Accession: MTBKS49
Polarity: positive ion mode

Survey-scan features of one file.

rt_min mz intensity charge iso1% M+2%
15.07 799.936 6.6e1 - - -
15.07 409.690 5.7e1 - - -
15.08 307.221 1.3e2 - - -
15.08 668.246 1.0e2 - - -
15.08 1383.757 1.0e2 1 97 42
15.08 735.253 7.3e1 - - -
15.08 711.288 6.5e1 - - -
15.08 1248.196 5.7e1 - - -
15.08 731.242 4.6e1 - - -
15.09 790.453 1.3e2 - - -
15.09 790.943 7.6e1 - - -
15.09 821.456 7.2e1 - - -
15.09 618.418 6.1e1 - - -
15.09 667.256 6.0e1 - - -
15.09 643.455 5.2e1 - - -
15.09 664.401 7.2e1 - - -
15.09 885.982 5.6e1 - - -
15.10 461.323 5.1e1 - - -
15.10 628.268 4.7e1 - - -
15.10 569.410 4.2e1 - - -
15.11 989.538 1.8e2 1 53 -
15.11 804.478 1.5e2 - - -
15.11 886.478 1.1e2 - - -
15.11 984.587 9.6e1 1 56 -
15.11 677.194 7.4e1 - - -
15.11 777.484 6.3e1 - - -
15.11 885.971 5.2e1 - - -
15.12 644.259 1.4e2 - - -
15.12 565.417 1.0e2 - - -
15.12 984.576 9.9e1 - - -
15.12 877.517 9.2e1 1 76 -
15.12 710.453 8.7e1 - - -
15.12 1005.501 4.2e1 - - -
15.12 593.452 4.2e1 - - -
15.13 970.597 1.7e2 - - -
15.13 769.499 1.6e2 - - -
15.13 791.436 1.6e2 2 77 -
15.13 755.500 1.5e2 - - -
15.13 863.545 1.5e2 1 66 -
15.13 756.523 1.4e2 - - -
15.13 770.482 1.2e2 - - -
15.13 649.409 9.1e1 - - -
15.13 496.234 8.3e1 2 77 -
15.13 775.504 8.1e1 - - -
15.13 642.286 7.9e1 - - -
15.13 717.418 5.3e1 - - -
15.13 690.417 4.5e1 - - -
15.14 755.488 1.5e2 - - -
15.14 709.462 1.4e2 - - -
15.14 754.464 1.4e2 - - -
15.14 402.195 1.4e2 2 57 -
15.14 869.394 9.6e1 - - -
15.14 871.398 9.2e1 - - -
15.14 273.251 7.4e1 - - -
15.14 886.992 6.4e1 - - -
15.14 182.960 5.8e1 - - -
15.14 949.507 5.6e1 - - -
15.14 792.939 5.0e1 - - -
15.14 555.362 4.4e1 - - -
15.15 691.440 1.5e2 1 57 -
15.15 643.448 8.9e1 - - -
15.15 701.429 8.5e1 - - -
15.15 517.351 8.2e1 - - -
15.15 477.313 7.5e1 - - -
15.15 531.376 7.1e1 - - -
15.15 833.471 6.8e1 - - -
15.15 872.417 6.6e1 - - -
15.15 665.401 6.3e1 - - -
15.15 697.371 6.3e1 - - -
15.15 499.334 5.5e1 - - -
15.15 850.548 5.2e1 - - -
15.15 645.253 5.2e1 - - -
15.15 111.519 4.8e1 - - -
15.15 688.292 1.7e2 - - -
15.15 313.268 1.6e2 - - -
15.15 819.435 1.5e2 - - -
15.15 793.441 1.5e2 - - -
15.15 719.397 1.3e2 - - -
15.15 539.366 1.2e2 1 41 -
15.15 776.453 1.1e2 - - -
15.15 557.380 9.8e1 - - -
15.15 643.438 8.7e1 - - -
15.15 821.449 8.5e1 - - -
15.15 679.355 8.4e1 - - -
15.15 758.563 6.1e1 - - -
15.15 704.278 5.8e1 - - -
15.15 689.419 5.1e1 - - -
15.15 614.454 4.8e1 - - -
15.15 650.407 4.6e1 - - -
15.15 666.400 4.4e1 - - -
15.16 673.424 1.5e2 - - -
15.16 826.547 1.2e2 - - -
15.16 625.430 1.1e2 - - -
15.16 397.164 5.1e1 - - -
15.16 567.408 4.5e1 - - -
15.16 675.424 4.4e1 - - -
15.17 685.268 1.4e2 - - -
15.17 852.572 1.4e2 1 62 -
15.17 703.283 1.1e2 - - -
15.17 805.484 9.4e1 - - -
15.17 273.254 6.8e1 - - -
15.17 705.261 6.4e1 - - -
15.17 335.250 5.8e1 - - -
15.17 101.008 5.2e1 - - -
15.17 399.158 5.2e1 - - -
15.18 515.362 1.7e2 - - -
15.18 691.283 1.5e2 1 43 -
15.18 115.964 1.0e2 - - -
15.18 868.563 9.6e1 1 59 -
15.18 843.507 8.2e1 - - -
15.18 649.398 8.1e1 - - -
15.18 117.960 5.4e1 - - -
15.18 736.465 5.0e1 - - -
15.18 644.450 4.9e1 - - -
15.19 665.391 7.8e1 1 42 -
15.19 813.431 7.2e1 - - -
15.19 505.230 7.2e1 2 60 -
15.19 138.978 7.2e1 - - -
15.19 629.454 6.0e1 - - -
15.19 432.214 6.0e1 - - -
15.19 404.219 4.8e1 - - -
15.19 952.563 4.1e1 - - -
15.20 883.493 1.7e2 - - -
15.20 769.534 1.5e2 - - -
15.20 545.382 6.2e1 - - -
15.20 647.390 6.2e1 - - -
15.20 533.368 6.0e1 - - -
15.20 735.270 5.8e1 - - -
15.20 497.307 5.4e1 - - -
15.20 433.215 4.9e1 - - -
15.20 391.273 4.2e1 - - -
15.20 702.459 1.6e2 1 56 -
15.20 1209.495 1.1e2 1 79 -
15.20 947.495 7.1e1 - - -
15.20 606.248 6.4e1 - - -
15.20 951.540 5.8e1 - - -
15.20 720.272 4.3e1 - - -
15.20 572.464 4.3e1 - - -
15.21 504.233 1.1e2 2 61 -
15.21 605.235 1.0e2 - - -
15.21 143.959 8.0e1 - - -
15.21 295.117 6.6e1 2 49 -
15.21 265.105 5.9e1 - - -
15.21 996.611 4.8e1 - - -
15.21 901.426 4.7e1 - - -
15.22 675.287 1.3e2 - - -
15.22 673.276 1.3e2 - - -
15.22 272.115 7.8e1 2 46 -
15.22 101.506 5.7e1 - - -
15.23 519.382 1.6e2 - - -
15.23 677.355 1.4e2 - - -
15.23 503.355 1.3e2 - - -
15.23 701.268 7.1e1 1 70 -
15.23 865.415 6.0e1 - - -
15.23 226.176 4.5e1 - - -
15.24 658.274 1.5e2 - - -
15.24 826.537 1.0e2 - - -
15.24 531.368 9.5e1 1 36 -
15.24 867.387 9.4e1 - - -
15.24 556.374 8.7e1 - - -
15.24 672.414 8.1e1 - - -
15.24 766.463 7.3e1 - - -
15.24 865.404 5.0e1 - - -
15.25 1213.534 1.4e2 1 78 37
15.25 764.451 1.1e2 - - -
15.25 699.401 1.0e2 - - -
15.25 513.350 9.0e1 - - -
15.25 335.254 8.7e1 - - -
15.25 790.929 8.5e1 - - -
15.25 991.511 7.1e1 - - -
15.25 618.422 6.2e1 - - -
15.25 692.273 5.7e1 - - -
15.25 661.268 5.2e1 - - -
15.25 537.400 5.2e1 - - -
15.25 721.433 4.6e1 - - -
15.25 661.418 4.5e1 - - -
15.25 487.336 4.3e1 - - -
15.26 637.262 1.8e2 - - -
15.26 555.362 1.6e2 1 41 -
15.26 767.483 1.6e2 - - -
15.26 663.407 1.3e2 - - -
15.26 307.221 9.9e1 - - -
15.26 810.396 9.8e1 1 73 -
15.26 784.945 8.2e1 - - -
15.26 520.381 7.2e1 - - -
15.26 849.537 7.0e1 - - -
15.26 543.372 5.8e1 - - -
15.26 888.384 4.6e1 - - -
15.26 594.833 1.8e2 - - -
15.26 863.545 1.5e2 1 38 -
15.26 663.401 1.3e2 - - -
15.26 725.445 1.1e2 - - -
15.26 820.458 1.1e2 - - -
15.26 410.188 1.1e2 2 48 -
15.26 475.302 1.1e2 1 29 -
15.26 711.350 1.0e2 - - -
15.26 887.392 9.4e1 1 50 -
15.26 596.987 8.5e1 - - -
15.26 349.233 8.0e1 - - -
15.26 594.502 7.3e1 - - -
